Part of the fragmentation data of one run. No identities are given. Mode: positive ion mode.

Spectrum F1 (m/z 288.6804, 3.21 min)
mz,intensity
110.072,999
223.155,445
178.134,440
116.071,229
251.150,184
224.157,66
206.128,59
179.137,58
111.074,53
138.066,39
93.045,38
252.151,33
83.059,30
86.096,27

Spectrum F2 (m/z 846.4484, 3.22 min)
mz,intensity
230.113,999
533.297,248
563.305,233
464.235,214
229.155,160
329.178,122
534.304,119
564.314,105
351.156,99
599.335,93
316.182,91
472.177,90
846.457,87
518.262,86

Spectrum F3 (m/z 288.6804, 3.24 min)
mz,intensity
110.072,999
223.155,561
178.134,462
251.151,225
116.071,178
224.159,90
179.139,50
206.127,49
252.156,47
111.077,43
86.096,40
138.066,37
95.060,33
183.151,31

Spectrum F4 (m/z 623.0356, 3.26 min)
mz,intensity
623.031,999
540.006,912
477.988,312
558.016,237
455.986,201
393.969,172
475.997,131
413.977,128
415.974,124
331.954,91
541.008,87
351.960,79
289.942,67
457.983,56

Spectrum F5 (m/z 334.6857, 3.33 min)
mz,intensity
201.123,999
212.103,466
229.156,376
167.082,267
184.107,235
195.076,189
141.102,170
156.103,157
309.142,143
183.151,89
125.071,77
213.107,74
239.139,71
86.096,61

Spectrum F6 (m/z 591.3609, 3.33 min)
mz,intensity
133.086,999
263.140,644
197.127,566
177.113,520
169.133,515
166.085,432
89.058,343
264.141,331
244.130,327
279.138,267
230.111,223
213.122,213
185.092,168
167.083,163

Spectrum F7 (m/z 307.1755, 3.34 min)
mz,intensity
146.027,999
147.030,218
100.023,197
86.990,80
266.162,73
138.084,68
148.025,61
260.111,58
84.042,52
129.102,51
130.068,50
292.085,50
248.123,48
167.080,47

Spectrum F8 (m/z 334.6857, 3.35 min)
mz,intensity
201.123,999
212.101,481
229.156,450
156.101,306
167.081,304
195.077,301
141.101,218
184.107,213
86.097,211
309.142,116
202.123,114
239.137,96
183.149,89
213.109,87

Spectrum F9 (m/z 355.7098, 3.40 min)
mz,intensity
215.139,999
209.093,781
181.097,760
197.128,600
169.133,559
199.107,427
280.166,412
155.083,261
227.101,261
127.086,206
86.096,196
185.163,195
308.155,158
210.094,131

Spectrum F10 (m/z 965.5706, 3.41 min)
mz,intensity
965.562,999
751.429,213
230.116,126
752.442,102
439.292,93
211.143,84
316.183,69
650.387,64
428.214,59
308.200,57
852.489,55
244.127,52
326.208,51
397.202,46

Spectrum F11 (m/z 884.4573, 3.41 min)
mz,intensity
884.457,999
516.286,225
230.114,199
710.351,191
517.291,118
229.154,105
342.184,105
244.124,103
597.268,102
711.361,86
472.235,79
598.273,77
369.169,72
376.196,71

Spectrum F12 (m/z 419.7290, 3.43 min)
mz,intensity
230.114,999
337.224,564
183.148,502
155.081,358
365.218,249
252.135,248
217.133,247
245.128,221
399.205,181
240.169,156
213.087,150
246.132,90
231.118,80
156.084,71

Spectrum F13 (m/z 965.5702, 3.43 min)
mz,intensity
965.568,999
751.433,213
752.448,104
230.111,66
724.387,47
650.392,45
651.381,45
211.142,44
314.165,42
439.301,42
215.145,41
244.139,40
723.325,40
527.284,39

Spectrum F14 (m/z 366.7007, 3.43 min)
mz,intensity
167.081,999
244.165,850
217.134,307
147.112,235
226.154,177
245.170,156
129.102,153
245.124,136
120.081,103
130.085,103
168.084,92
229.158,59
181.095,54
84.080,44

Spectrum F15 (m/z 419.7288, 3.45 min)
mz,intensity
230.114,999
183.150,453
155.081,400
217.134,380
337.224,350
245.129,323
213.088,283
252.133,204
399.205,173
240.173,150
365.217,148
231.117,139
302.149,81
218.136,75

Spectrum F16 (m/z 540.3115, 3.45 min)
mz,intensity
215.139,999
200.139,695
228.135,164
216.141,154
316.186,103
308.196,91
201.142,90
155.118,85
183.114,79
409.246,71
537.303,71
230.111,39
391.232,38
410.243,26

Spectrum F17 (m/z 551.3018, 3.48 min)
mz,intensity
326.206,999
200.140,534
215.138,258
229.154,179
228.132,122
327.211,112
201.141,64
325.186,57
437.738,49
155.121,48
244.130,38
216.140,38
316.188,34
213.124,32

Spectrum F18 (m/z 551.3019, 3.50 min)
mz,intensity
326.207,999
200.139,583
215.140,367
229.153,196
327.210,129
228.131,91
201.143,85
230.114,83
437.737,67
325.193,65
229.126,62
438.238,48
141.102,48
195.113,45

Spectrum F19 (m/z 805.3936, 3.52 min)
mz,intensity
527.284,999
528.281,304
428.212,183
805.391,118
244.129,115
279.114,82
429.211,82
247.111,79
230.109,70
529.288,70
86.098,68
244.179,65
345.192,55
251.122,51

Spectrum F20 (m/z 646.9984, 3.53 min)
mz,intensity
428.217,999
229.154,347
120.078,255
323.173,240
341.181,240
230.113,217
644.011,217
331.161,210
231.095,179
266.126,179
429.214,178
244.128,161
326.206,156
318.150,137

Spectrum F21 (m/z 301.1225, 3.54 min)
mz,intensity
156.012,999
157.016,172
110.004,118
132.079,100
136.090,94
128.018,84
95.060,73
168.092,67
112.026,59
196.075,58
111.091,57
225.101,57
161.102,54
215.089,52

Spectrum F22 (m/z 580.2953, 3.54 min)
mz,intensity
186.123,999
245.115,381
244.130,273
229.156,231
230.111,203
397.211,147
215.142,141
187.109,137
263.141,125
478.281,122
116.074,104
214.117,99
155.082,99
227.109,95

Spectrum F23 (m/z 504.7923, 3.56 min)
mz,intensity
230.113,999
226.118,170
213.086,157
468.248,120
231.117,116
339.202,100
215.138,95
325.185,94
197.128,82
438.272,79
198.127,58
133.060,56
229.154,52
169.134,48

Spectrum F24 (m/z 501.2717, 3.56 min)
mz,intensity
215.138,999
230.113,726
136.075,367
272.160,255
181.098,234
169.135,228
155.081,223
292.129,220
127.087,205
226.117,155
421.172,150
213.085,143
197.129,133
275.104,131

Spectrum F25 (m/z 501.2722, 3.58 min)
mz,intensity
215.139,999
230.113,574
272.160,303
169.136,236
226.119,230
127.086,223
155.082,215
197.129,197
292.124,163
181.098,162
216.141,161
136.075,159
421.175,139
116.071,131

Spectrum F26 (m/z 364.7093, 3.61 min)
mz,intensity
256.139,999
229.152,908
257.146,864
197.097,677
294.149,553
112.077,493
285.142,478
239.116,454
193.106,418
244.129,369
227.173,356
353.201,353
130.082,337
171.128,330

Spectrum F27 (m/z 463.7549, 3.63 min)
mz,intensity
245.112,999
197.128,178
455.263,148
342.182,132
227.102,128
246.116,120
169.133,97
217.132,95
294.182,81
441.244,76
358.208,70
209.089,60
195.118,58
120.081,54

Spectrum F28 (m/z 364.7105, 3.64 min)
mz,intensity
256.143,999
229.155,986
193.105,530
239.117,351
228.144,332
257.140,260
217.133,254
183.149,219
335.185,219
114.095,198
289.119,194
157.096,185
192.112,181
139.091,172

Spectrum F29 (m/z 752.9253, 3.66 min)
mz,intensity
215.138,999
653.359,870
751.367,560
453.247,266
654.366,250
489.235,246
635.350,211
344.181,160
316.184,159
216.143,150
340.162,135
636.357,120
638.353,119
588.302,107

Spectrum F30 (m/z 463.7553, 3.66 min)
mz,intensity
245.113,999
455.263,162
197.129,151
169.135,129
246.117,115
227.105,99
217.131,86
342.181,81
413.262,67
442.248,65
358.216,61
441.252,59
375.243,55
195.113,54

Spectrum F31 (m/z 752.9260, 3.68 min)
mz,intensity
215.139,999
653.361,994
654.360,390
751.367,290
636.341,178
635.352,169
316.188,142
489.233,132
453.243,130
344.179,130
638.347,126
216.142,112
230.114,103
588.303,98

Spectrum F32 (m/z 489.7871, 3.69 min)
mz,intensity
229.154,999
326.204,867
340.160,743
453.241,483
173.129,474
226.118,395
263.140,336
425.254,259
230.157,223
376.173,207
215.138,188
327.208,157
201.127,130
437.213,118

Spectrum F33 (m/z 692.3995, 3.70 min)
mz,intensity
215.139,999
229.154,646
272.161,579
244.129,480
393.254,288
478.264,267
280.166,257
251.149,209
155.080,172
255.170,160
421.245,146
216.141,131
211.143,128
209.095,125

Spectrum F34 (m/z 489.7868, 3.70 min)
mz,intensity
229.154,999
326.206,826
173.129,463
340.162,355
453.243,332
226.119,315
116.069,193
327.211,122
230.163,100
213.121,96
263.137,83
454.250,77
201.128,75
227.128,74

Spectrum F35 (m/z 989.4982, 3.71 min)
mz,intensity
440.250,999
229.152,335
989.498,182
441.253,168
212.103,163
550.249,126
437.174,123
761.338,68
442.254,68
530.298,65
762.354,49
343.206,48
619.296,48
574.253,43

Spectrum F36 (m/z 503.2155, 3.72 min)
mz,intensity
229.099,999
184.075,644
155.081,207
183.092,184
230.108,174
199.109,154
185.080,138
136.075,117
252.135,113
217.136,93
229.156,91
130.063,90
146.062,86
156.082,84

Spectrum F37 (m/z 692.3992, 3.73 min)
mz,intensity
215.139,999
229.155,728
244.130,637
272.161,518
251.151,446
393.249,266
230.153,252
280.164,247
136.078,217
689.441,176
273.168,167
410.168,160
478.257,152
223.158,149

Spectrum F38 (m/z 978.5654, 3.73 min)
mz,intensity
326.207,999
653.366,568
975.476,307
976.484,306
654.361,267
229.154,225
650.285,204
415.218,188
340.159,145
327.209,142
778.460,137
328.216,117
540.283,114
530.297,110

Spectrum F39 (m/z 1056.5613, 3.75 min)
mz,intensity
1056.555,999
843.453,377
709.383,176
397.211,175
844.450,166
530.301,164
229.156,162
610.323,138
845.471,132
531.306,124
496.278,103
838.445,90
311.170,75
625.323,72

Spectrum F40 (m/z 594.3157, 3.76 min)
mz,intensity
245.113,999
215.137,284
246.123,221
583.323,202
326.209,182
317.143,166
365.213,138
342.176,132
455.259,122
116.068,119
86.100,107
318.129,103
235.148,101
148.059,99

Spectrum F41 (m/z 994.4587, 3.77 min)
mz,intensity
376.187,999
619.272,565
261.123,338
994.454,270
377.189,231
618.289,190
620.274,163
879.381,140
506.192,136
591.274,129
489.269,112
359.123,111
505.207,102
601.264,101

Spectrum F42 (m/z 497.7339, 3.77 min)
mz,intensity
116.071,999
136.075,524
233.130,239
359.124,198
261.123,144
279.136,137
215.138,124
262.121,122
461.169,101
488.181,101
460.179,99
173.130,98
211.142,95
248.140,93

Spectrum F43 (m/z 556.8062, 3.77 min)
mz,intensity
230.115,999
360.190,436
332.145,272
199.141,254
199.107,215
229.152,215
171.145,194
227.101,170
314.134,146
365.221,138
215.135,129
342.184,126
217.130,124
147.076,121

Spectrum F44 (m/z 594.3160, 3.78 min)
mz,intensity
245.114,999
215.139,280
244.129,250
583.323,198
300.116,188
317.145,167
229.155,164
455.270,155
246.115,155
318.125,154
235.144,149
337.219,144
230.119,116
233.155,108

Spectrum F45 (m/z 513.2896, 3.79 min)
mz,intensity
245.114,999
455.265,204
171.149,202
342.181,143
246.117,108
472.292,106
199.143,100
427.270,63
456.271,59
227.103,51
486.273,48
120.082,43
217.133,43
358.213,42

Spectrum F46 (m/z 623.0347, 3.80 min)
mz,intensity
623.031,999
540.006,937
477.989,423
558.016,259
393.968,247
475.993,190
455.991,163
415.972,147
541.005,91
229.155,76
331.953,75
413.979,74
351.960,58
217.132,55

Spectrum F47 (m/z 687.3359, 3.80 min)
mz,intensity
229.155,999
230.113,271
213.122,255
440.255,236
217.082,174
244.128,174
230.158,152
288.123,142
116.071,119
647.306,114
341.185,113
212.102,109
684.382,91
441.259,84

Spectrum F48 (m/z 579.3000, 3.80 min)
mz,intensity
229.155,999
230.163,127
235.146,85
132.101,84
212.105,65
215.135,63
227.102,62
213.119,61
230.112,61
309.142,59
326.204,58
233.127,58
216.145,57
231.167,57

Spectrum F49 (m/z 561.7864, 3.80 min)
mz,intensity
230.113,999
235.144,279
217.133,276
136.074,262
365.219,262
263.137,224
231.116,170
337.227,139
245.127,119
236.149,83
244.137,83
215.140,81
213.086,72
183.149,61

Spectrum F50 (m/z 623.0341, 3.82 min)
mz,intensity
623.032,999
540.005,954
477.987,399
558.017,291
455.988,204
475.994,187
393.970,178
415.971,142
413.973,135
331.953,106
541.006,96
351.955,74
478.985,52
289.943,46

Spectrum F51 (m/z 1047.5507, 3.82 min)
mz,intensity
1047.551,999
229.154,70
1045.451,65
232.104,64
572.328,49
1005.515,49
376.185,48
391.240,48
228.021,47
200.137,46
230.083,46
342.166,46
214.118,42
993.444,41

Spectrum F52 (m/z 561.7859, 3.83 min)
mz,intensity
230.113,999
235.145,382
136.075,240
245.124,152
217.131,142
263.139,141
365.217,130
231.117,107
337.226,96
183.148,85
229.153,82
232.118,74
360.191,71
236.145,69

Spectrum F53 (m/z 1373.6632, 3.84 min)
mz,intensity
1373.662,999
934.404,238
440.248,137
554.343,59
229.151,51
935.397,44
230.112,38
441.262,36
890.376,36
1327.448,36

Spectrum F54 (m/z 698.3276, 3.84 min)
mz,intensity
229.155,999
440.249,340
230.160,236
217.082,209
288.117,130
212.102,104
441.253,73
553.335,54
619.286,42
189.086,42
309.141,38
218.085,37
472.201,36
423.227,35

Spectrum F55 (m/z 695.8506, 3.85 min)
mz,intensity
229.154,999
440.250,367
217.084,144
212.104,110
288.118,95
230.156,92
230.112,60
441.246,59
619.275,47
343.198,44
213.123,37
553.326,32
244.129,29
423.217,27

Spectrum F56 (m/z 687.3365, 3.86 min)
mz,intensity
229.155,999
440.251,303
212.102,154
217.081,144
288.118,107
441.257,103
230.158,102
213.123,76
619.273,52
423.228,46
343.198,45
647.299,44
183.149,41
534.225,40

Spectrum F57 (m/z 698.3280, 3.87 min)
mz,intensity
229.154,999
440.252,275
217.082,191
288.123,131
230.158,123
212.100,74
230.113,60
698.324,52
354.166,52
343.200,50
215.141,47
441.258,46
423.211,44
244.131,43

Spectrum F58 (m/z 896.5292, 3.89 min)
mz,intensity
698.385,999
699.389,610
896.526,482
428.214,346
781.454,256
583.320,235
653.394,175
700.401,159
244.135,153
783.455,138
230.109,117
342.197,115
429.205,112
654.389,104

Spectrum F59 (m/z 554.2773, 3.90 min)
mz,intensity
230.112,999
337.224,248
231.119,220
136.078,217
155.082,182
365.216,179
229.156,177
235.146,167
263.138,150
366.216,147
245.126,139
213.082,124
217.130,120
116.070,109

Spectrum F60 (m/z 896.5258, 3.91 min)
mz,intensity
698.384,999
699.395,378
428.209,206
781.466,187
583.325,156
700.400,152
654.407,140
429.217,124
782.468,102
229.157,100
644.356,92
455.261,89
584.327,88
215.138,81

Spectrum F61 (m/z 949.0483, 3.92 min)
mz,intensity
213.124,999
214.126,174
653.360,112
230.110,103
527.271,76
504.241,64
946.526,59
638.338,57
944.385,56
843.304,54
120.062,50
947.497,50
441.261,45
945.489,45

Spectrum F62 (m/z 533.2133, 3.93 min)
mz,intensity
229.154,999
146.025,736
229.061,213
277.066,207
187.107,123
230.159,122
136.071,118
102.056,110
278.075,98
265.159,94
228.110,87
250.076,83
142.059,82
85.085,81

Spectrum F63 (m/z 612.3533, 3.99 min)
mz,intensity
287.150,999
259.155,462
288.153,336
230.114,211
229.159,130
584.328,124
116.071,122
244.126,121
245.113,120
260.157,101
226.128,87
183.148,74
213.123,73
217.140,73

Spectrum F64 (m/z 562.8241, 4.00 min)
mz,intensity
344.182,999
227.102,780
171.149,603
199.108,464
199.143,434
455.266,270
245.118,236
118.086,228
472.293,217
342.179,211
345.185,198
326.171,190
229.117,188
228.107,132

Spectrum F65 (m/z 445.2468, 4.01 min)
mz,intensity
229.154,999
136.075,941
235.144,712
155.081,697
217.132,529
245.126,492
383.228,438
399.205,360
286.174,296
263.143,243
137.081,191
230.154,165
183.151,151
337.219,142

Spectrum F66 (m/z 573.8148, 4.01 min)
mz,intensity
171.149,999
344.182,922
199.144,686
227.101,627
474.745,476
199.109,338
230.114,288
475.246,246
455.264,224
118.086,197
345.186,190
229.117,129
245.115,125
426.223,117

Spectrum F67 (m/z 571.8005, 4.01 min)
mz,intensity
344.181,999
171.149,637
199.144,561
227.102,421
474.745,394
199.108,242
230.114,211
345.185,189
326.170,169
118.087,145
455.268,142
475.246,125
342.181,110
229.155,86

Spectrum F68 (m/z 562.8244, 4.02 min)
mz,intensity
344.182,999
227.103,677
171.149,647
199.108,426
199.144,406
455.265,363
245.115,240
342.181,230
345.184,198
326.171,197
118.086,196
229.117,193
472.292,156
292.166,128

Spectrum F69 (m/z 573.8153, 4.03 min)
mz,intensity
344.182,999
171.150,778
199.144,623
227.103,579
474.746,468
199.108,308
475.244,235
230.115,209
118.086,193
345.183,183
455.268,159
342.180,155
326.168,137
245.112,133

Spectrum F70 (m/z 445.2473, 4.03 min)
mz,intensity
136.075,999
229.152,868
235.145,702
383.229,532
217.133,427
245.130,260
399.203,251
155.083,248
286.172,169
254.150,123
218.138,122
230.160,116
246.132,104
183.150,89

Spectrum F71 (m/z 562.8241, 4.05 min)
mz,intensity
344.181,999
227.103,637
171.149,581
199.144,439
199.108,420
455.264,332
245.115,237
342.180,224
326.171,207
472.291,167
345.185,157
118.087,155
229.118,142
555.331,107

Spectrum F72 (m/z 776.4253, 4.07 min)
mz,intensity
245.112,999
725.428,326
230.111,196
246.115,143
583.332,92
707.406,92
215.138,89
395.262,80
213.122,72
247.125,72
708.390,72
776.422,70
120.079,69
726.407,63

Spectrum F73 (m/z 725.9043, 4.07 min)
mz,intensity
245.112,999
583.319,262
624.372,253
230.110,245
229.155,226
246.120,222
606.357,192
244.123,165
525.306,155
428.212,124
508.268,110
326.207,108
622.028,97
230.151,89

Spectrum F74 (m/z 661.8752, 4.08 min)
mz,intensity
245.114,999
230.113,171
246.119,145
583.325,124
229.146,93
496.319,91
355.168,79
497.311,66
101.068,60
209.090,56
247.117,55
213.122,45
397.243,45
244.132,43

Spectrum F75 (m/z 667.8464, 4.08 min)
mz,intensity
473.276,999
245.114,886
341.185,218
230.111,192
474.276,178
583.325,114
229.154,111
665.364,108
136.077,97
373.170,90
217.134,84
101.070,81
455.266,80
244.136,80

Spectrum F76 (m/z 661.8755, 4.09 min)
mz,intensity
245.113,999
496.315,159
246.115,111
583.324,100
397.244,49
584.335,43
355.160,34
230.113,31
298.179,29
373.170,26
342.181,25
148.062,23
242.149,23
247.116,22

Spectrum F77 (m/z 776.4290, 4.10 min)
mz,intensity
245.113,999
725.414,223
707.412,174
583.326,170
726.418,170
296.198,88
244.128,80
230.115,77
626.354,73
331.154,65
215.139,63
341.191,48
395.261,44
397.245,42

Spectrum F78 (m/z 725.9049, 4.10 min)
mz,intensity
245.114,999
624.373,176
246.117,115
296.196,81
583.315,79
525.286,73
230.113,68
583.354,51
395.259,49
244.127,47
247.118,45
355.156,44
242.147,44
625.376,43

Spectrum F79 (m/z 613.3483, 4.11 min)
mz,intensity
245.114,999
201.122,160
344.184,145
246.114,77
395.272,74
213.117,70
300.193,69
584.328,68
326.208,67
583.331,62
296.204,60
356.149,57
183.148,52
173.128,51

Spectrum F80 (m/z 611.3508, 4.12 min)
mz,intensity
245.114,999
246.117,245
583.327,115
197.128,100
395.266,98
201.120,75
296.199,75
342.183,70
101.067,69
212.104,66
356.148,64
455.273,57
367.275,53
427.278,50

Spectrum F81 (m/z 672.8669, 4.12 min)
mz,intensity
245.114,999
473.277,536
474.279,189
397.241,185
246.121,180
496.306,155
229.156,109
583.328,100
298.180,96
199.108,85
296.196,70
199.143,54
244.131,52
342.177,48

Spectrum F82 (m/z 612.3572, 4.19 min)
mz,intensity
199.143,999
245.113,828
344.181,746
227.103,406
583.325,389
171.148,276
199.107,227
200.149,210
246.116,206
298.209,206
259.148,190
296.198,181
345.183,166
395.264,156

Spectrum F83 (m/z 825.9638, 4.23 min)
mz,intensity
344.183,999
725.419,579
726.426,256
583.315,188
345.184,182
227.102,149
213.128,124
626.356,122
707.419,118
708.415,107
472.247,100
331.164,82
584.337,81
727.427,81

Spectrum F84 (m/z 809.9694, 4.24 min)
mz,intensity
360.193,999
361.195,191
245.112,147
230.110,122
344.185,106
644.011,96
244.129,64
215.146,61
663.704,61
363.282,60
263.143,59
326.213,59
201.145,58
625.318,58

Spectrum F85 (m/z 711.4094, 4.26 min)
mz,intensity
344.181,999
227.103,254
496.314,172
345.182,154
583.323,137
397.246,99
497.314,61
199.108,57
247.128,46
455.262,44
242.148,42
326.174,41
584.327,35
298.174,31

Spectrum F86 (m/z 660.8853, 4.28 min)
mz,intensity
344.182,999
345.185,301
395.267,207
227.101,192
245.110,173
229.153,160
296.195,157
199.112,111
247.129,101
197.131,97
169.133,84
230.118,79
231.113,78
455.266,76

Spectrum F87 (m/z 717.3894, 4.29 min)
mz,intensity
245.113,999
344.182,745
508.280,418
583.322,349
607.342,208
227.101,173
409.209,163
608.346,143
509.284,124
584.332,106
496.314,92
345.189,91
230.113,83
246.118,79

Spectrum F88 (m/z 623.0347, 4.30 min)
mz,intensity
623.031,999
540.006,949
477.990,353
558.016,350
475.994,242
393.970,205
415.973,180
455.987,176
541.010,119
331.952,113
413.978,111
457.985,83
351.958,71
289.943,61

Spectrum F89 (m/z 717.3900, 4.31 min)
mz,intensity
245.113,999
508.280,322
583.326,274
409.210,171
607.343,121
509.281,116
246.116,110
344.185,106
480.278,94
584.324,89
381.206,78
410.214,78
169.137,73
342.170,65

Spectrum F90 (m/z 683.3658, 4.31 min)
mz,intensity
230.113,999
360.186,126
245.112,105
116.070,101
231.118,101
355.186,83
244.129,64
296.201,54
215.135,46
538.225,46
361.193,43
273.096,41
187.105,38
644.014,38

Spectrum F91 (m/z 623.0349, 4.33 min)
mz,intensity
623.032,999
540.006,926
477.988,428
558.018,311
475.996,210
393.972,192
455.984,155
413.977,148
415.973,142
331.955,118
541.011,109
351.958,68
333.951,55
457.983,54

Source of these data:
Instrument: maXis
Time: 24 h
Treatment: Glycocholic acid
Setting: bioreactor
Title: Bile Acid Bioreactor Samples
